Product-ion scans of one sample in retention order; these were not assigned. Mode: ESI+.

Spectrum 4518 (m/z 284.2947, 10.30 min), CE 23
#ProductMz	Relative [%]
284.294	100

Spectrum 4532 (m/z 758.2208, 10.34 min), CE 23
#ProductMz	Relative [%]
513.071	5
503.106	62
429.088	55
415.036	44
359.029	29
355.070	45
341.018	20
324.939	4
299.061	100
295.103	11
281.051	48
239.095	16
228.964	8
225.044	10
223.149	6
221.084	25
202.089	9
189.982	4
184.073	36
179.928	4
167.055	5
149.045	13
126.938	4
80.948	4

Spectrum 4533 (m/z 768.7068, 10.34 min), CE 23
#ProductMz	Relative [%]
709.474	62
629.330	45
593.407	47
541.482	50
424.201	47
334.840	43
228.965	87
190.186	50
184.074	100
176.866	48

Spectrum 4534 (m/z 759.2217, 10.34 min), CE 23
#ProductMz	Relative [%]
759.228	11
683.716	9
504.106	45
503.108	24
430.089	60
429.089	43
416.038	28
415.038	30
360.029	19
359.028	21
356.072	36
355.069	39
341.019	10
300.062	40
299.061	75
282.051	20
281.051	32
264.268	14
239.095	24
225.044	15
221.085	25
207.134	8
192.960	9
184.073	100
173.969	8
167.056	13
149.045	14

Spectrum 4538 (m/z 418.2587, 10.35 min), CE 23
#ProductMz	Relative [%]
228.962	100
123.949	54
56.087	55

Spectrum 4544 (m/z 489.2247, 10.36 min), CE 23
#ProductMz	Relative [%]
489.225	100
433.249	2
377.188	2
340.858	1
255.969	1
233.945	1
228.963	1
156.991	1
84.049	1

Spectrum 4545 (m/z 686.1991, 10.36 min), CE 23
#ProductMz	Relative [%]
686.200	12
501.013	7
431.087	100
430.090	38
429.090	41
361.027	22
360.028	10
359.028	25
357.068	39
356.069	14
355.069	43
341.021	7
323.139	7
242.082	7
239.095	12
221.084	10
183.996	6
145.957	7
73.047	9

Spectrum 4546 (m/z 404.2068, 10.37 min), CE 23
#ProductMz	Relative [%]
204.211	86
148.587	94
139.613	87
136.603	89
129.990	81
114.705	80
90.568	85
85.009	84
69.331	96
67.605	100
60.617	82
56.542	88
54.479	85
53.614	84

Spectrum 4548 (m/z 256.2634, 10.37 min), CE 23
#ProductMz	Relative [%]
256.263	100

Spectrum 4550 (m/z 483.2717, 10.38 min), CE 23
#ProductMz	Relative [%]
467.358	72
446.524	37
399.177	100
397.489	39
327.202	43
267.828	35
208.766	40
202.089	79
177.112	55
133.086	70
114.929	38
107.967	43
89.060	55

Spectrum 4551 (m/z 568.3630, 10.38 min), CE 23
#ProductMz	Relative [%]
483.272	100
228.973	36
227.874	35
206.998	35
156.972	34
150.160	49
136.845	34
131.176	36
111.082	38

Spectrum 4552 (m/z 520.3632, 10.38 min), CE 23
#ProductMz	Relative [%]
341.822	91
286.394	99
278.889	92
130.435	99
92.715	100
64.957	84

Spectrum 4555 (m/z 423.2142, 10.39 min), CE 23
#ProductMz	Relative [%]
423.214	100
417.060	1
309.072	1
244.917	1
234.028	1
228.964	1
123.898	1
59.077	1

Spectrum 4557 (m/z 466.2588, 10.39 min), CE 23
#ProductMz	Relative [%]
272.058	64
228.966	100
111.916	66
97.030	68
94.865	67
60.957	71

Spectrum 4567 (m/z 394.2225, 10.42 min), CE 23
#ProductMz	Relative [%]
228.961	24
202.078	100
200.966	20
195.018	27
178.938	19
139.064	25
103.026	19

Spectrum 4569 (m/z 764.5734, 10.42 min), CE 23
#ProductMz	Relative [%]
663.453	23
607.391	12
575.507	3
465.395	7
387.290	3
202.078	16
193.961	2
192.877	3
184.074	5
130.872	2
117.879	2
102.128	100
85.101	4

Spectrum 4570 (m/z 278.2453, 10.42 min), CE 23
#ProductMz	Relative [%]
278.245	82
271.982	15
202.078	100
165.150	15
92.022	13
83.011	13

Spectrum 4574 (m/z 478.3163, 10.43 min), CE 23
#ProductMz	Relative [%]
342.902	17
279.701	13
228.973	23
228.959	31
202.078	100
179.200	13
121.087	16

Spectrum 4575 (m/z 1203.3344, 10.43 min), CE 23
#ProductMz	Relative [%]
505.108	13
503.108	19
431.086	27
430.090	36
429.089	67
417.037	7
416.039	8
415.037	21
369.122	10
361.027	12
360.030	12
359.029	40
357.067	33
356.071	40
355.070	100
342.018	6
341.018	20
301.060	10
300.062	24
299.062	65
296.104	7
295.103	17
285.010	7
282.052	10
281.069	6
281.051	43
241.093	6
240.096	8
239.095	42
228.965	15
225.043	30
222.086	12
221.085	51
202.078	23
167.056	9
149.045	23

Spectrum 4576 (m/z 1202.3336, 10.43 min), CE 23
#ProductMz	Relative [%]
825.404	3
741.692	3
655.816	3
611.033	3
503.107	17
500.824	3
489.056	8
451.750	3
430.091	7
429.089	72
415.037	25
369.123	8
359.028	30
356.073	3
355.070	100
341.018	16
333.016	3
313.114	4
299.062	49
295.103	18
281.051	29
239.095	24
225.043	18
221.084	42
211.176	2
202.078	12
167.056	8
149.045	16

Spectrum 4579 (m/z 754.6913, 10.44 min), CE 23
#ProductMz	Relative [%]
744.988	27
618.623	25
538.817	24
511.899	24
472.836	27
228.963	50
184.074	44
122.158	27
102.128	100
95.080	24
92.989	27
91.066	23

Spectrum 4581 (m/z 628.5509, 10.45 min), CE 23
#ProductMz	Relative [%]
624.398	46
400.336	35
320.904	42
229.983	35
228.967	100
212.861	33
178.783	36

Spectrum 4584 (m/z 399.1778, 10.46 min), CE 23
#ProductMz	Relative [%]
399.178	100
380.352	1
134.117	1
127.112	1
116.107	1

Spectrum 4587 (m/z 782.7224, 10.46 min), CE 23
#ProductMz	Relative [%]
723.491	58
599.506	25
470.990	20
228.968	39
184.074	56
155.004	21
102.128	100
97.901	25

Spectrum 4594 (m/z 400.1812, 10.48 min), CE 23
#ProductMz	Relative [%]
400.181	100
322.948	1
314.386	1
145.889	1
145.015	1
134.118	2

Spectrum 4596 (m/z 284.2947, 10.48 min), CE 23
#ProductMz	Relative [%]
284.294	100

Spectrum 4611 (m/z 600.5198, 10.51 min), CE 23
#ProductMz	Relative [%]
530.913	48
300.078	51
266.323	42
228.967	100
202.089	73
133.087	50
101.907	39
83.908	38

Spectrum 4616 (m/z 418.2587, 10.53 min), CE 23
#ProductMz	Relative [%]
260.785	100
112.036	93
81.037	97
53.970	100

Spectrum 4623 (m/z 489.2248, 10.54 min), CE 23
#ProductMz	Relative [%]
489.225	100
433.249	2
418.996	1
382.104	1
377.188	2
215.252	1
202.089	1
142.879	1

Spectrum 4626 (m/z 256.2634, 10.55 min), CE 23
#ProductMz	Relative [%]
256.263	100

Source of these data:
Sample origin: Homo sapiens
Acquired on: Thermo Orbitrap Exploris 240
Sample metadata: time: 48 hours post infection; strain: HFF-hTERT fibroblasts; treatment: HCMV infection (TB40/E-GFP); material: cultured fibroblast cells; sample source: Primary human fibroblast cells (HFF)
Study: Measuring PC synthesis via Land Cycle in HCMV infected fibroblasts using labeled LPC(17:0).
